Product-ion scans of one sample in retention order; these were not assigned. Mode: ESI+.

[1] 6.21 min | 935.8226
578.077|100.00
560.095|72.66
491.015|24.28
576.132|20.95
579.103|20.45
561.078|18.65
542.116|18.21
558.129|10.47
610.084|9.39
473.010|8.89
509.043|7.89
577.145|7.84
562.078|7.50
579.969|7.19
577.497|6.35
578.332|6.00
474.008|5.59
491.997|5.52
315.925|4.92
610.422|4.69
609.743|4.64
532.106|4.51
576.828|4.43
559.202|4.11
489.061|3.89
640.042|3.86
608.040|3.86
543.072|3.84
902.046|3.82
886.279|3.67
612.195|3.53
609.174|3.46
580.172|3.38
886.007|3.38
490.038|3.33
611.197|3.27

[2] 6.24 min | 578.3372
490.957|100.00
560.103|63.23
508.935|37.28
491.964|34.23
472.905|33.11
561.072|30.71
297.870|27.83
542.045|26.54
473.985|20.07
317.009|17.87
489.994|16.35
508.048|14.25
227.897|12.17
455.031|10.75
559.706|10.74
510.010|10.62
543.061|10.57
446.038|9.86
532.122|9.55
315.879|9.48
550.011|8.83
462.966|7.58
473.042|7.17
257.816|7.02
305.304|6.90
559.091|6.64
506.880|6.49
422.844|6.18
215.932|5.98
533.017|5.81
510.834|5.81
452.870|5.76
523.923|5.75
430.991|5.74
362.819|5.59
526.928|5.47

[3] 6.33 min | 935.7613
819.477|100.00
854.324|87.79
585.871|85.50
560.018|75.34
871.329|68.07
867.241|58.20
769.285|52.25
861.898|44.65
904.226|44.36
658.213|42.55
577.747|42.31
819.782|40.09
735.272|39.53
563.084|38.57
876.342|38.50
512.022|37.62
916.261|37.60
656.438|36.35
916.057|36.01
647.116|35.96
622.303|34.55
885.893|34.35
641.084|33.69
900.725|32.54
642.935|32.20
424.882|31.91
916.571|31.84
818.272|31.20
657.047|31.18
782.211|30.42
872.994|30.20
907.241|29.81
531.119|29.37
892.272|28.64
707.710|28.32
849.646|28.05

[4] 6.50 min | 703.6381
505.147|100.00
506.158|18.68
359.975|15.45
198.970|10.85
473.164|10.25
670.476|8.06
247.012|6.90
487.102|4.59
360.978|4.24
687.132|4.20
275.065|4.08
460.128|3.56
338.812|3.56
642.922|3.47
537.929|3.41
576.304|3.28
374.013|3.22
470.949|3.08

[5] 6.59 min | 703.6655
504.986|100.00
505.202|98.97
506.220|58.15
670.209|55.52
594.096|55.32
360.034|51.71
658.309|48.07
572.335|43.24
423.084|38.62
229.053|36.04
543.054|34.84
527.835|34.33
687.372|29.54
443.803|29.05
630.147|26.95
210.241|25.10
522.022|25.10
391.178|24.45
275.096|23.51
475.053|21.86
595.241|21.84
487.180|20.64
655.130|18.75
685.374|18.44
658.024|17.59
274.772|17.58
561.902|17.58
685.084|16.36
644.241|15.52
622.991|15.47
652.241|15.14
546.209|14.94
361.240|14.59
233.991|14.04
631.209|13.73
531.303|13.66

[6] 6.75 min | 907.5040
889.547|100.00
846.276|23.25
890.503|22.27
847.267|21.23
875.247|19.78
776.929|17.94
876.451|17.86
510.084|17.61
549.084|17.19
888.192|16.67
708.295|16.63
877.494|16.49
345.085|14.69
887.413|14.39
379.943|13.26
646.165|13.23
592.116|13.17
350.835|13.01
730.272|12.82
746.204|12.74
299.118|12.41
398.907|12.33
356.084|11.84
538.022|11.63
807.365|11.54
560.210|11.32
888.461|10.89
597.053|10.71
845.150|10.51
732.334|10.41
614.210|10.35
645.023|10.27
456.180|10.13
673.085|9.64
891.214|9.61
576.928|9.58

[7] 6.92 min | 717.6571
519.103|100.00
684.089|45.48
274.710|33.98
245.045|30.18
462.116|27.37
639.304|26.83
485.210|26.61
700.152|26.05
501.303|25.61
699.222|24.46
706.615|24.01
520.241|22.49
359.897|22.12
360.960|21.40
601.210|21.29
563.147|21.28
686.303|18.97
700.349|18.76
274.999|18.46
685.270|18.02
434.961|17.29
493.867|17.15
653.251|16.87
463.241|16.54
436.908|16.22
411.742|15.60
455.082|15.50
641.336|12.72
687.210|12.36
405.147|12.32
514.147|12.12
602.897|11.68
429.960|11.37
642.304|11.13
682.586|10.80
345.837|10.57

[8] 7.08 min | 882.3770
606.128|100.00
542.085|74.22
574.095|73.10
524.056|60.60
297.885|51.56
607.079|48.34
605.208|35.57
472.964|34.84
556.088|31.03
299.906|29.54
496.026|28.74
506.008|27.71
525.015|25.24
281.912|25.17
298.908|20.81
465.938|18.74
329.869|18.19
554.011|16.69
279.850|15.92
495.012|15.88
319.903|15.50
454.888|14.84
592.035|14.64
497.030|14.51
486.958|14.11
575.028|13.77
850.172|13.68
604.749|13.51
604.039|13.11
541.031|12.42
513.027|11.74
315.898|11.65
511.988|11.58
313.926|11.41
508.984|11.35
438.936|11.23

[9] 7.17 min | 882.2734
573.992|100.00
556.102|84.91
865.323|80.96
524.072|70.80
297.893|68.60
862.334|63.04
606.071|60.84
542.088|59.96
606.834|57.62
864.292|55.13
506.976|53.27
592.171|51.76
480.902|45.61
422.952|45.56
394.805|43.16
496.135|42.07
521.947|41.63
853.403|41.33
498.883|41.04
851.462|40.11
524.936|39.31
575.149|38.82
863.244|38.60
792.397|38.55
571.988|37.52
545.553|37.04
847.368|37.04
826.521|35.55
299.953|35.08
862.141|34.94
357.115|34.52
298.936|34.45
493.988|33.64
816.179|33.57
602.178|33.45
473.003|32.42

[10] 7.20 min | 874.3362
814.439|100.00
815.493|56.54
816.426|45.68
817.392|18.99
798.467|17.63
855.365|17.37
830.468|12.48
847.522|12.45
690.369|11.37
841.252|10.51
286.103|10.47
672.289|10.30
854.506|9.63
449.847|8.75
542.694|8.72
825.297|8.66
511.025|8.53
770.460|8.26
552.026|7.62
786.400|7.53
597.087|7.10
612.116|7.09
836.453|6.90
591.283|6.77
507.898|6.71
856.793|6.70
687.261|6.52
671.396|6.49
506.963|6.19
817.581|5.88
848.447|5.81
700.529|5.76
602.303|5.75
733.292|5.75
585.108|5.65
773.164|5.46

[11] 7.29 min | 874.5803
814.451|100.00
816.453|57.32
815.469|46.88
817.518|27.39
591.323|18.29
690.344|16.21
846.509|16.16
830.476|9.19
270.114|8.87
286.040|8.03
818.442|7.65
844.412|6.73
786.343|5.65
847.474|5.64
691.396|5.35
672.391|5.34
828.528|5.08
786.542|5.03
544.216|5.01
855.460|4.73
856.054|4.59
671.273|4.56
732.440|4.56
856.439|4.46
787.452|4.28
559.141|4.28
837.496|4.18
714.383|4.17
785.445|4.07
592.367|3.76
656.406|3.68
770.433|3.68
704.346|3.63
788.548|3.56
673.213|3.56
810.506|3.50

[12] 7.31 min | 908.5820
848.432|100.00
850.515|58.50
849.428|54.88
851.421|26.27
889.398|22.09
891.467|16.33
890.453|13.75
831.601|11.00
852.476|10.72
610.238|8.43
832.519|8.14
467.181|8.03
465.933|7.62
865.549|7.55
880.410|7.49
545.147|6.99
878.373|6.88
580.083|6.87
489.108|6.75
830.411|6.56
388.991|6.28
570.147|6.10
625.287|6.07
876.313|5.74
738.476|5.70
309.998|5.65
762.936|5.63
523.180|5.63
701.741|5.58
368.929|5.20
721.123|5.16
891.209|5.13
844.462|5.12
578.071|5.10
719.412|4.90
871.449|4.85

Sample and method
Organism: Fungi
Mass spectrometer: amaZon X
Preparation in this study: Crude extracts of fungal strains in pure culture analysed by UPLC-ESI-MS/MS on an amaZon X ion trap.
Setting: root endosphere isolate
Method: UPLC-ESI-MS/MS, amaZon X
Material: crude extract of pure fungal culture
Project: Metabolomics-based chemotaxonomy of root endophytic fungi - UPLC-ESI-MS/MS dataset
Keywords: Endophytes, Fungi
